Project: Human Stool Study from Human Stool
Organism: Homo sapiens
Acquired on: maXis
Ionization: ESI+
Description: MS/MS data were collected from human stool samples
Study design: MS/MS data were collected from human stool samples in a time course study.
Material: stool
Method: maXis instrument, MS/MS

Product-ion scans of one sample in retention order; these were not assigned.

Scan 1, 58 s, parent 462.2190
120.0809   16; 131.0792   18; 143.1186   36; 157.0596   23; 171.1108   17; 188.0686   28; 203.0638   100; 205.0918   17; 260.0851   81; 327.1683   28

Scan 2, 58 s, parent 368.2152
110.0723   66; 116.0696   61; 129.1026   72; 130.0894   62; 147.1129   100; 157.0968   67; 161.0915   70; 173.1258   73; 185.1632   71; 234.1447   67

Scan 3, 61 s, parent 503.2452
115.0466   20; 157.1362   16; 183.1120   24; 185.1256   17; 187.0685   23; 188.0702   28; 244.0904   100; 312.1474   18; 315.1313   52; 501.1866   17

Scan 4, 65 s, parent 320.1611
110.0711   40; 130.0840   24; 136.0741   30; 143.1164   100; 150.0603   29; 159.0752   28; 160.0759   30; 176.0725   25; 237.1357   61; 301.1147   34

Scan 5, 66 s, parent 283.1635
120.0766   17; 146.0588   33; 148.0765   21; 150.0933   19; 174.0938   17; 183.1102   60; 188.0698   39; 221.0661   18; 266.1224   19; 283.1622   100

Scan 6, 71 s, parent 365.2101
110.0718   58; 129.1017   61; 130.0858   55; 141.1028   78; 147.1123   98; 157.0972   100; 185.0920   57; 185.1642   91; 262.1378   92; 284.1241   64

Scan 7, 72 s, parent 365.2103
129.1016   88; 130.0853   73; 141.1014   84; 147.1116   100; 157.0963   99; 178.1338   73; 185.0921   98; 262.1375   85; 284.1225   76; 333.1778   79

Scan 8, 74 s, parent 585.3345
115.0860   16; 211.1555   47; 215.1376   50; 256.1832   20; 299.2201   21; 354.1768   26; 371.1998   100; 372.2042   21; 486.2603   18; 585.3354   74

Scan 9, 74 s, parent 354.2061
110.0710   17; 129.1008   26; 136.0767   100; 147.0413   18; 183.1484   19; 219.1492   17; 239.1532   21; 240.1280   43; 256.1628   19; 288.1139   18

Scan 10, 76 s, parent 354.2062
110.0697   14; 116.0687   14; 119.0508   17; 129.1011   31; 136.0749   100; 144.0757   11; 147.0442   11; 212.1122   11; 240.1336   25; 339.1923   12

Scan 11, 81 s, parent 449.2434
110.0704   100; 129.1013   66; 144.0843   23; 159.0740   25; 178.1341   35; 223.1551   92; 230.0769   25; 251.1504   51; 263.0617   22; 348.1691   26

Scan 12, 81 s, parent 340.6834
120.0803   100; 129.1006   26; 130.0870   36; 144.0790   73; 147.1115   31; 162.0890   42; 171.1109   22; 181.0981   17; 207.1111   58; 248.1597   37

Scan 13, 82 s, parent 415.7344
129.1016   79; 141.1016   35; 157.0979   29; 169.0955   36; 185.0921   45; 185.1645   100; 209.0945   30; 226.1195   37; 244.1293   47; 284.1205   53

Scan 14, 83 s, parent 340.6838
120.0806   100; 129.1016   24; 130.0864   35; 144.0796   52; 147.1132   25; 162.0926   48; 175.1089   24; 207.1133   78; 230.1498   16; 248.1633   22

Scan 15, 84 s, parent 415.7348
129.1009   100; 157.0979   45; 185.0874   45; 185.1643   94; 213.1545   50; 226.1185   62; 244.1296   42; 248.1582   37; 266.1385   42; 284.1264   60

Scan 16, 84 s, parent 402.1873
110.0714   100; 136.0753   73; 144.0835   27; 165.0529   46; 181.1072   31; 182.0779   35; 209.1042   33; 248.1174   44; 266.1256   56; 367.1638   25

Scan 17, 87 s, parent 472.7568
129.1019   66; 157.0969   35; 169.0962   24; 185.0914   28; 185.1639   100; 213.1582   41; 226.1180   26; 244.1273   33; 284.1224   39; 323.1619   25

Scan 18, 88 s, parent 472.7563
129.1013   69; 141.1016   22; 157.0958   37; 185.0896   28; 185.1640   100; 213.1581   42; 226.1169   38; 244.1283   30; 284.1230   30; 323.1625   26

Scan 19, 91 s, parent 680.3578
129.0998   24; 181.0920   19; 199.1102   19; 207.1117   41; 248.1585   29; 332.1576   17; 428.2469   22; 446.2573   63; 447.2635   16; 680.3604   100

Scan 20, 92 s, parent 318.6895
110.0711   100; 119.0486   23; 129.1014   70; 136.0761   74; 166.0579   56; 209.1414   28; 220.1059   50; 223.1568   40; 237.1320   45; 258.1478   26

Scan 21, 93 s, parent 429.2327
129.1009   9; 173.1264   12; 185.0948   21; 201.1216   8; 209.0952   9; 215.1019   16; 215.1380   100; 216.1405   17; 233.1559   9; 330.1701   9

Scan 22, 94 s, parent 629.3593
171.1464   50; 187.0707   45; 199.1411   44; 204.0980   85; 211.1487   29; 228.1328   49; 299.1729   26; 327.2042   100; 398.2541   32; 426.2652   27

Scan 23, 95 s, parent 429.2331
101.0686   16; 136.0764   15; 169.1364   20; 173.1257   33; 185.0919   19; 187.1080   16; 207.1128   28; 215.1374   100; 216.1390   26; 229.1604   16

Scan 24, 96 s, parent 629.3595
171.1160   35; 171.1483   76; 199.1436   79; 204.1001   47; 228.1351   100; 299.2014   47; 327.2018   61; 398.2722   31; 431.2206   31; 497.2971   37

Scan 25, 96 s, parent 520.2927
173.1277   100; 174.1282   16; 201.1218   42; 207.0982   25; 215.1381   47; 230.1152   17; 234.1409   17; 290.1597   21; 314.2037   19; 320.1874   17

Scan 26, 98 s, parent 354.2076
119.0486   21; 129.1016   31; 136.0753   100; 137.0781   22; 138.1280   15; 147.0406   48; 181.0975   15; 222.1224   25; 239.1483   35; 240.1348   23

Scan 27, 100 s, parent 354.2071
119.0501   34; 129.1016   53; 136.0749   100; 137.0788   19; 147.0445   29; 181.0972   20; 183.1477   16; 222.1247   18; 239.1485   28; 240.1331   29

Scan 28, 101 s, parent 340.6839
120.0813   100; 129.1021   21; 130.0860   34; 144.0797   54; 147.1120   40; 162.0912   40; 171.1102   21; 181.0951   17; 207.1118   76; 248.1594   30

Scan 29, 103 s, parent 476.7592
110.0707   33; 129.1006   57; 166.0597   97; 220.1092   45; 237.1337   100; 258.1463   43; 276.1570   38; 281.0990   30; 352.1988   36; 387.1853   33

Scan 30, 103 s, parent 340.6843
120.0802   100; 129.1023   25; 130.0855   30; 144.0805   54; 147.1130   46; 162.0899   55; 181.0949   20; 207.1134   98; 208.1160   16; 248.1595   36

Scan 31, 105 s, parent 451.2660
110.0723   25; 129.1040   27; 136.0754   100; 178.0505   24; 195.0797   22; 196.0611   29; 240.1370   43; 292.1283   48; 339.2039   21; 356.2401   27

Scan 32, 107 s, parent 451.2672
110.0703   23; 129.1031   34; 136.0747   100; 171.1530   22; 178.0512   25; 178.0898   22; 181.0948   46; 240.1331   43; 354.2126   22; 356.2274   25

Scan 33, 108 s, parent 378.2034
110.0699   7; 116.0716   10; 129.1043   7; 136.0757   100; 178.0514   11; 184.0965   9; 196.0642   12; 235.1413   15; 263.1328   6; 279.1346   11

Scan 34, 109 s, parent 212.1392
108.0457   47; 110.0609   24; 124.0373   17; 136.0385   100; 154.0600   38; 165.1005   18; 168.0560   14; 178.0484   49; 196.0589   28; 210.1134   16

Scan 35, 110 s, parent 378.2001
110.0707   8; 116.0709   30; 120.0792   8; 136.0369   7; 136.0745   100; 160.0425   8; 166.0821   10; 196.0600   8; 235.1425   21; 267.9867   8

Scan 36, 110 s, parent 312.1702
136.0369   65; 162.0909   67; 164.1035   35; 178.0506   88; 208.0289   36; 208.0977   100; 221.1298   62; 226.0409   51; 236.0968   50; 278.1002   61

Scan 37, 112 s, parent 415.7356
129.1026   100; 141.1028   30; 157.0975   35; 185.0919   33; 185.1642   66; 213.1573   36; 218.0429   36; 226.1158   38; 244.1293   42; 248.1593   37

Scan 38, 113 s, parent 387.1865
110.0704   19; 136.0403   36; 136.0758   12; 178.0490   100; 187.1100   13; 190.0519   16; 192.0667   10; 195.0882   11; 196.0612   81; 361.2862   11

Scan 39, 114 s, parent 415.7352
129.1023   100; 141.1010   40; 157.0974   48; 185.0907   42; 185.1641   89; 213.1570   54; 226.1184   47; 244.1289   56; 248.1575   37; 284.1227   37

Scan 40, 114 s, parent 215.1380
108.0437   55; 110.0626   38; 130.9837   21; 136.0381   87; 137.0414   21; 143.0719   38; 144.0811   100; 148.0077   22; 178.0456   39; 190.0143   33

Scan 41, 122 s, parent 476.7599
110.0716   100; 147.1119   44; 166.0594   99; 199.1067   46; 209.1394   72; 220.1072   58; 227.1029   46; 237.1334   70; 251.1485   61; 427.2281   49

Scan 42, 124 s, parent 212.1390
108.0454   50; 134.0384   14; 136.0381   100; 137.0420   18; 150.0588   16; 165.1069   13; 170.1344   13; 178.0490   72; 196.0577   25; 208.0289   22

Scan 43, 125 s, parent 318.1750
110.0710   100; 129.1026   24; 164.1190   27; 166.0607   40; 178.1328   21; 209.1389   21; 220.1073   24; 223.1547   21; 237.1343   74; 251.1504   21

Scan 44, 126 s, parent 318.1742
110.0710   100; 130.0862   29; 164.1179   28; 166.0599   58; 178.1334   21; 209.1403   22; 220.1082   47; 223.1556   23; 237.1339   68; 251.1481   22

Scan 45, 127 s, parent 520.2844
171.0755   57; 185.1628   32; 189.0862   52; 196.0584   36; 213.1613   35; 233.1421   35; 237.1340   56; 240.1394   40; 270.1452   100; 288.1568   61

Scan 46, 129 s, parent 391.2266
108.0447   2; 136.0392   39; 137.0434   3; 152.0702   5; 178.0493   100; 179.0520   9; 180.0543   2; 196.0598   95; 197.0626   9; 198.0652   2

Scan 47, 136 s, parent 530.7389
110.0727   64; 116.0737   34; 136.0764   29; 148.0603   100; 196.0620   58; 209.1029   36; 219.0925   57; 335.1188   70; 336.1033   36; 365.1906   28

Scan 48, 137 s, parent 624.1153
196.0590   5; 208.0254   8; 385.0690   8; 403.0846   6; 429.0635   6; 447.0700   8; 455.9796   6; 477.9810   11; 540.0065   15; 622.0304   100

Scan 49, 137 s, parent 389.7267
108.0443   4; 110.0599   2; 136.0394   38; 136.0737   2; 137.0422   2; 152.0700   5; 178.0499   100; 179.0522   9; 196.0602   93; 197.0621   9

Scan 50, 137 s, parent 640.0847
196.0566   19; 267.9876   15; 383.0311   82; 384.0332   22; 401.0450   19; 427.0211   51; 443.0372   14; 444.0268   34; 445.0340   100; 446.0393   28

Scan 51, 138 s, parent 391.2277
108.0447   4; 110.0609   2; 136.0395   37; 137.0420   3; 152.0702   6; 154.0487   1; 178.0499   100; 179.0528   11; 196.0603   93; 197.0632   8

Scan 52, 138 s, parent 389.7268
108.0442   5; 129.1027   2; 136.0392   34; 136.0751   2; 137.0419   3; 152.0702   4; 178.0498   100; 179.0520   9; 196.0603   92; 197.0629   9

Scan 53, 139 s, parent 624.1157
385.0733   17; 393.9688   8; 413.9761   9; 447.0710   9; 455.9931   7; 475.9947   7; 477.9896   9; 540.0107   19; 558.0208   9; 622.0298   100

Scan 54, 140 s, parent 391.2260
108.0444   4; 129.1035   2; 136.0393   34; 137.0423   3; 152.0698   7; 178.0496   100; 179.0529   12; 196.0603   95; 197.0633   8; 198.0655   2

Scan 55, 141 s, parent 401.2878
112.0866   24; 141.0990   20; 183.1459   38; 225.1713   69; 238.1255   22; 271.1726   18; 288.2018   48; 384.2657   22; 399.2145   35; 401.2856   100

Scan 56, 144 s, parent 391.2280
129.1021   80; 136.0385   35; 141.1015   39; 157.0962   36; 178.0497   94; 185.1646   33; 195.0852   25; 196.0598   100; 207.1125   25; 216.0985   25

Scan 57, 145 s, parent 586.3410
129.1017   31; 141.1015   21; 173.1267   24; 185.1636   100; 213.1585   72; 244.1266   27; 360.2272   28; 436.7450   32; 480.2632   47; 480.7666   19

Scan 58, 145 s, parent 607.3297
161.0934   37; 171.0763   47; 187.1426   21; 189.0837   74; 207.0965   25; 215.1388   24; 223.1528   32; 242.1470   33; 270.1439   100; 288.1555   57

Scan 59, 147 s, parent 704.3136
171.0761   19; 231.0971   100; 234.1053   20; 258.1093   24; 286.1403   54; 357.1745   34; 371.1920   19; 456.2064   23; 470.2615   22; 474.2211   18

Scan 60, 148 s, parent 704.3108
231.0966   100; 234.1072   24; 258.1082   22; 286.1389   63; 300.1522   18; 329.1809   27; 332.1457   21; 357.1767   46; 456.2081   23; 470.2626   32
